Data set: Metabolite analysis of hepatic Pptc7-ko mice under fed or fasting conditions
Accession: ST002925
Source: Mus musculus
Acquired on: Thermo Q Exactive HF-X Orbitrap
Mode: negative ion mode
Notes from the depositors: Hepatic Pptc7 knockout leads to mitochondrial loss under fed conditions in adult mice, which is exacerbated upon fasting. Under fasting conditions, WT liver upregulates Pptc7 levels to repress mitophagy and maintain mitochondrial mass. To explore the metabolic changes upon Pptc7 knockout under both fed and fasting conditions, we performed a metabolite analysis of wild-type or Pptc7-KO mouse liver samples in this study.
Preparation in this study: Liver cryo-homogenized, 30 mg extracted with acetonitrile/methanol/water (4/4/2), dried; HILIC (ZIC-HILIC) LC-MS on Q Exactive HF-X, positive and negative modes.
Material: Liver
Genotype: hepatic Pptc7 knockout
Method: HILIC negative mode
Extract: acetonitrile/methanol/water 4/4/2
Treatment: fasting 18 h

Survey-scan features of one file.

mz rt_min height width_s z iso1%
140.9075 9.92 1.1e6 10 - -
154.8759 9.92 7.0e5 11 - -
472.6261 9.93 1.4e6 3 2 32
135.9701 9.94 1.1e6 9 - -
245.0431 9.95 3.2e6 5 - -
101.0235 9.95 1.6e6 3 - -
120.0374 9.95 1.0e6 22 - -
230.9965 9.96 9.3e5 3 - -
147.0290 9.96 8.6e5 11 - -
435.0663 9.96 6.8e5 4 - -
150.9937 9.96 6.0e5 4 - -
305.0449 9.96 5.5e5 7 - -
158.9384 9.97 3.8e6 11 1 3
84.9502 9.97 2.5e6 3 - -
177.0399 9.97 1.5e6 7 1 7
161.9129 9.97 1.5e6 5 - -
195.9052 9.97 1.3e6 6 1 8
294.9762 9.97 1.2e6 3 1 9
391.1096 9.97 1.1e6 3 - -
277.0541 9.97 9.9e5 7 - -
135.8940 9.97 8.7e5 4 - -
157.0051 9.97 5.9e5 40 - -
784.1509 9.98 5.0e6 4 1 33
136.8908 9.98 2.2e6 4 - -
391.5715 9.98 1.9e6 4 2 36
413.0915 9.98 1.7e6 6 1 15
459.6184 9.98 1.6e6 3 2 38
210.9312 9.98 1.2e6 13 - -
191.0192 9.98 1.1e6 11 1 10
272.1141 9.98 1.1e6 3 1 10
96.9752 9.98 1.0e6 26 - -
274.1298 9.98 8.9e5 4 1 15
117.9278 9.98 8.6e5 11 - -
806.1334 9.98 8.4e5 4 1 35
446.9939 9.98 8.1e5 5 1 23
299.0248 9.98 6.0e5 4 - -
159.0291 9.98 5.9e5 3 - -
214.9643 9.98 5.5e5 3 - -
369.0164 9.98 5.4e5 4 - -
586.0962 9.99 4.2e6 4 1 20
208.9342 9.99 3.0e6 15 - -
272.8833 9.99 2.8e6 6 - -
156.9977 9.99 2.0e6 39 - -
181.0283 9.99 1.6e6 4 - -
314.9302 9.99 1.6e6 10 - -
236.9529 9.99 1.3e6 10 1 17
237.9501 9.99 9.5e5 10 - -
315.9271 9.99 9.0e5 10 - -
273.8832 9.99 6.5e5 6 - -
101.0235 10.00 1.4e6 3 - -
187.1082 10.00 7.0e5 4 - -
141.1233 10.00 5.6e5 5 - -
232.9789 10.01 3.6e6 45 - -
154.9466 10.01 3.5e6 36 - -
391.9084 10.01 2.5e6 10 1 21
173.9569 10.01 2.3e6 34 - -
310.9021 10.01 2.3e6 12 1 21
292.8916 10.01 2.2e6 11 - -
174.9541 10.01 1.7e6 34 - -
370.8688 10.01 1.6e6 11 1 23
233.9240 10.01 1.1e6 33 1 17
286.9121 10.01 1.1e6 14 - -
167.9311 10.01 8.5e5 9 - -
234.9213 10.01 8.3e5 15 - -
336.8989 10.01 7.2e5 17 - -
295.9203 10.01 5.5e5 9 - -
366.0799 10.01 1.3e6 5 1 13
144.0659 10.01 7.3e5 5 - -
196.0607 10.01 5.9e5 3 - -
151.0119 10.03 5.9e5 4 - -
241.0118 10.03 1.8e6 3 1 9
208.9846 10.03 1.7e6 3 - -
453.9273 10.03 1.0e6 3 - -
135.9443 10.03 8.6e5 7 - -
159.0767 10.03 7.8e5 5 - -
124.0947 10.04 4.2e6 2 - -
375.9500 10.04 2.5e6 3 1 16
155.0454 10.04 1.4e6 13 - -
445.6028 10.04 9.4e5 3 2 32
303.0327 10.04 6.1e5 4 - -
297.9726 10.05 3.3e6 5 - -
193.0350 10.05 1.3e6 4 - -
206.0100 10.06 5.2e6 10 1 6
165.0397 10.06 2.3e6 6 - -
399.0951 10.06 6.4e5 3 - -
230.1031 10.07 5.1e6 4 1 14
181.0283 10.07 1.9e6 3 - -
305.0812 10.07 9.1e5 3 - -
419.9569 10.07 6.9e5 4 - -
228.0876 10.08 1.4e6 5 - -
320.0658 10.08 1.1e6 5 - -
123.3702 10.08 7.8e5 6 - -
343.0815 10.08 6.1e5 3 - -
346.9898 10.08 5.5e5 6 - -
874.0961 10.09 3.8e6 6 1 39
123.6679 10.09 1.9e6 6 - -
124.3466 10.09 1.9e6 6 - -
223.9325 10.09 1.5e6 6 - -
124.6477 10.09 8.0e5 5 - -
253.0565 10.09 5.6e5 12 - -
250.0192 10.10 1.0e6 3 - -
248.7659 10.11 1.7e6 3 - -
999.1102 10.11 1.2e6 6 - -
111.9461 10.11 6.6e5 6 - -
812.5871 10.11 6.4e5 5 - -
150.0221 10.12 4.5e6 6 - -
124.4178 10.12 2.3e6 6 - -
249.2740 10.12 1.5e6 3 - -
123.3713 10.12 1.4e6 3 - -
125.9102 10.12 1.3e6 3 - -
123.3035 10.12 1.3e6 3 - -
126.0929 10.12 8.7e5 3 - -
124.7162 10.12 6.7e5 7 - -
128.0066 10.12 6.6e5 7 - -
937.6030 10.12 5.9e5 5 - -
81.9522 10.13 3.9e6 6 - -
106.9799 10.13 2.5e6 6 - -
80.9642 10.13 1.6e6 6 - -
374.0365 10.13 1.5e6 5 - -
124.3444 10.13 1.5e6 6 - -
123.6701 10.13 1.4e6 6 - -
123.5952 10.13 1.4e6 6 - -
876.0929 10.13 1.3e6 6 1 34
187.0025 10.13 1.1e6 7 - -
124.7167 10.13 1.0e6 3 - -
122.9960 10.13 9.8e5 6 - -
123.3024 10.13 9.3e5 5 - -
125.9767 10.13 6.8e5 5 - -
455.1455 10.14 9.8e5 4 - -
521.0334 10.14 9.4e5 7 - -
811.5885 10.14 8.3e5 5 - -
80.9557 10.14 7.4e5 6 - -
433.1134 10.14 6.4e5 4 - -
411.9838 10.14 5.9e5 6 - -
116.0707 10.15 3.6e6 8 - -
473.1018 10.15 2.2e6 3 - -
661.1049 10.15 1.3e6 2 - -
281.9966 10.15 1.0e6 3 - -
286.9780 10.15 1.0e6 7 - -
702.1672 10.15 8.7e5 3 - -
411.0750 10.16 3.6e6 3 1 12
119.9751 10.16 2.0e6 6 - -
231.9920 10.16 5.4e5 3 - -
431.5871 10.17 8.5e5 3 2 39
202.1079 10.17 6.3e5 3 - -
337.0779 10.17 5.8e5 7 - -
116.0708 10.17 5.0e6 11 1 6
102.0551 10.17 3.8e6 13 - -
128.0344 10.17 2.5e6 14 - -
130.0864 10.17 1.9e6 7 1 7
433.0570 10.17 1.7e6 5 1 12
103.0027 10.17 1.7e6 4 - -
448.0125 10.17 1.0e6 3 - -
308.0988 10.17 7.8e5 4 - -
222.0075 10.17 6.2e5 3 - -
262.1295 10.17 5.8e5 4 - -
136.8908 10.19 3.2e6 5 - -
158.9383 10.19 3.0e6 13 - -
131.0341 10.19 2.4e6 9 1 6
161.9129 10.19 2.2e6 4 - -
191.0192 10.19 1.5e6 4 - -
135.8939 10.19 1.1e6 4 - -
508.1290 10.19 9.4e5 6 - -
305.0450 10.19 9.1e5 5 - -
264.0408 10.19 8.9e5 5 - -
85.0033 10.19 6.6e5 25 - -
137.9857 10.19 6.5e5 11 - -
594.0626 10.19 2.0e6 3 1 25
368.0634 10.19 1.9e6 4 - -
133.0134 10.19 1.7e6 5 - -
365.1356 10.19 1.2e6 4 1 18
135.9442 10.19 8.6e5 7 - -
123.9012 10.19 6.7e5 23 - -
132.8993 10.19 5.5e5 4 - -
573.1251 10.20 1.5e6 3 1 20
194.9964 10.20 1.0e6 2 - -
241.0117 10.20 9.5e5 3 - -
595.1100 10.20 6.4e5 4 - -
117.9278 10.21 1.0e6 12 - -
285.7467 10.21 9.5e5 4 - -
136.0065 10.21 6.9e5 4 - -
239.0228 10.21 6.4e5 2 - -
308.0423 10.21 5.6e5 4 - -
201.0250 10.22 1.7e6 27 - -
238.0390 10.22 1.1e6 4 - -
124.0947 10.22 8.7e5 2 - -
286.3697 10.22 7.6e5 4 - -
459.6003 10.22 7.4e5 3 2 37
538.0035 10.22 7.0e5 3 - -
248.9732 10.22 6.1e5 31 - -
154.8759 10.22 6.1e5 10 - -
375.9501 10.23 1.1e6 10 1 18
558.0647 10.23 9.4e5 4 1 23
446.1103 10.23 6.4e5 5 1 21
130.0864 10.24 1.6e6 6 - -
103.0391 10.25 3.4e6 24 - -
424.5795 10.25 2.7e6 4 2 34
142.0195 10.25 2.1e6 31 - -
254.0154 10.25 2.0e6 21 1 8
236.0046 10.25 5.8e5 21 - -
